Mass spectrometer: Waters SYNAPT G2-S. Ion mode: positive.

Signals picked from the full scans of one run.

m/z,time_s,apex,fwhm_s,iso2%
202.896,91,2.7e2,21,-
117.936,91,2.2e2,9,-
190.917,91,1.8e2,8,-
359.225,91,1.7e2,12,-
312.889,91,1.7e2,14,-
241.883,91,1.7e2,8,-
208.987,92,5.5e2,38,-
144.996,92,2.6e2,8,-
142.993,92,2.4e2,20,-
95.974,92,2.3e2,36,-
150.016,92,2.3e2,8,-
309.939,92,2.1e2,11,-
234.913,92,1.8e2,9,-
392.818,92,1.5e2,16,-
180.948,93,1.1e3,75,-
396.887,93,3.8e2,8,-
266.882,93,3.0e2,7,-
188.024,93,2.3e2,9,-
177.128,94,9.2e2,116,-
286.925,94,4.7e2,12,-
349.183,94,4.2e2,21,-
480.850,94,3.8e2,17,-
299.168,94,3.3e2,35,-
369.353,94,2.5e2,14,-
225.912,94,2.2e2,10,-
204.027,96,3.7e2,8,-
258.968,96,2.3e2,11,-
193.919,96,1.8e2,11,-
223.991,96,1.5e2,9,-
264.902,97,4.2e2,15,-
302.896,97,3.8e2,10,-
98.963,97,2.5e2,5,-
70.958,97,2.3e2,13,-
249.185,97,1.8e2,8,-
275.889,98,4.2e2,19,-
216.951,98,3.7e2,8,-
254.921,98,2.9e2,18,-
191.944,98,2.9e2,18,-
89.940,98,2.7e2,12,-
486.868,98,2.5e2,51,-
137.988,98,2.4e2,31,-
121.008,98,2.2e2,18,-
138.992,98,1.6e2,11,-
232.892,99,3.6e2,8,-
264.963,99,3.5e2,7,-
258.925,99,2.4e2,27,-
221.163,99,2.4e2,32,-
394.858,99,1.6e2,8,-
222.917,99,1.4e2,7,-
287.889,100,4.8e2,6,-
412.868,100,4.3e2,6,-
131.012,100,3.6e2,14,-
215.128,100,2.8e2,6,-
189.001,100,2.8e2,33,-
135.944,100,2.7e2,11,-
328.891,100,2.5e2,15,-
623.506,100,2.4e2,9,-
289.926,100,2.0e2,12,-
236.952,101,4.5e2,9,-
234.914,101,2.9e2,13,-
280.874,101,2.7e2,9,-
371.164,101,2.7e2,14,-
132.977,101,1.8e2,9,-
160.972,102,4.6e2,8,-
162.938,102,4.5e2,18,-
193.981,102,3.8e2,12,-
125.964,102,2.8e2,35,-
276.957,102,2.6e2,12,-
325.920,102,2.5e2,34,-
216.909,102,1.6e2,9,-
222.962,103,3.0e2,8,-
180.992,103,2.8e2,12,-
114.964,103,2.7e2,11,-
213.147,103,2.1e2,10,-
159.117,103,2.0e2,9,-
349.180,104,6.3e2,16,-
414.893,104,2.5e2,9,-
348.897,104,2.3e2,14,-
161.970,104,1.5e2,14,-
250.957,105,3.2e2,22,-
255.897,105,2.1e2,13,-
218.910,106,5.0e2,10,-
314.188,106,3.5e2,16,-
320.902,106,3.3e2,24,-
183.990,106,2.8e2,37,-
184.986,106,2.2e2,23,-
348.859,106,1.9e2,9,-
130.982,106,1.4e2,8,-
157.083,108,2.6e2,12,-
266.912,108,2.2e2,16,-
236.906,108,2.1e2,12,-
191.144,108,1.4e2,10,-
360.849,109,5.8e2,7,-
318.865,109,3.6e2,51,-
335.167,109,3.5e2,5,-
149.024,109,3.0e2,12,-
423.133,109,2.4e2,11,-
366.864,109,2.1e2,10,-
279.092,109,1.9e2,12,-
326.933,109,1.9e2,20,-
195.958,110,5.0e2,6,-
215.922,110,4.9e2,15,-
287.892,110,3.0e2,12,-
428.832,110,2.4e2,8,-
153.998,110,2.1e2,48,-
215.994,110,1.6e2,20,-
133.066,110,1.5e2,10,-
98.962,111,3.3e2,31,-
204.027,111,2.8e2,11,-
144.993,111,2.5e2,15,-
342.217,111,2.2e2,5,-
219.938,111,2.2e2,10,-
258.924,111,2.0e2,5,-
234.949,112,6.8e2,12,-
286.934,112,6.3e2,14,-
280.983,112,3.4e2,6,-
225.912,112,3.0e2,7,-
182.903,112,2.2e2,17,-
331.194,112,2.1e2,22,-
123.043,112,1.9e2,12,-
310.207,112,1.7e2,19,-
82.014,113,3.0e2,13,-
274.917,113,2.5e2,8,-
264.963,113,2.0e2,10,-
261.886,113,1.3e2,6,-
258.943,114,7.7e2,16,-
114.966,114,6.9e2,15,-
381.120,114,4.1e2,7,-
335.165,114,3.8e2,13,-
345.211,114,3.2e2,14,-
273.957,114,2.5e2,11,-
235.170,114,1.5e2,9,-
216.922,115,3.2e2,23,-
195.955,115,2.0e2,8,-
286.894,116,2.7e2,6,-
163.077,116,2.5e2,29,-
141.972,116,2.2e2,16,-
276.899,116,2.1e2,17,-
89.072,116,1.4e2,11,-
131.931,117,2.8e2,39,-
320.899,117,2.4e2,7,-
140.952,117,2.2e2,35,-
95.974,117,2.1e2,10,-
150.015,117,1.9e2,18,-
135.946,117,1.8e2,10,-
187.128,118,5.0e2,26,-
328.204,118,4.8e2,35,-
141.983,118,4.5e2,19,-
181.011,118,1.7e2,19,-
191.941,119,4.2e2,16,-
221.163,119,3.4e2,14,-
172.954,119,2.5e2,9,-
328.895,119,2.4e2,7,-
352.878,119,2.3e2,12,-
548.834,119,1.5e2,18,-
344.872,120,5.4e2,10,-
189.002,120,3.1e2,11,-
272.932,120,3.1e2,19,-
232.893,120,2.9e2,8,-
246.937,120,2.8e2,9,-
111.011,120,2.7e2,65,-
200.973,120,2.7e2,20,-
297.877,120,2.3e2,10,-
280.983,120,2.2e2,8,-
117.935,120,1.8e2,12,-
216.953,121,3.2e2,7,-
111.985,121,2.7e2,6,-
121.041,121,2.3e2,9,-
258.967,121,2.2e2,7,-
363.196,121,2.0e2,13,-
120.081,121,1.9e2,7,-
493.348,121,1.8e2,10,-
140.962,122,3.6e2,13,-
236.907,122,3.5e2,12,-
88.933,122,2.3e2,12,-
438.865,122,2.0e2,9,-
255.895,122,1.8e2,11,-
304.895,124,5.8e2,12,-
231.893,124,4.4e2,17,-
182.903,124,3.0e2,20,-
256.930,124,2.5e2,16,-
234.944,124,2.2e2,9,-
394.853,124,1.9e2,7,-
394.863,124,1.9e2,7,-
623.509,124,1.6e2,9,-
309.204,125,6.9e2,47,-
158.928,125,4.0e2,17,-
203.054,125,3.0e2,31,-
246.934,125,2.7e2,16,-
348.898,125,2.1e2,16,-
325.872,126,4.0e2,16,-
300.917,126,3.8e2,5,-
268.911,126,3.0e2,9,-
138.992,126,2.6e2,11,-
86.964,126,2.4e2,21,-
331.195,126,2.2e2,25,-
239.164,126,1.9e2,7,-
187.125,127,5.9e2,15,-
151.036,127,5.8e2,37,-
165.008,127,3.2e2,13,-
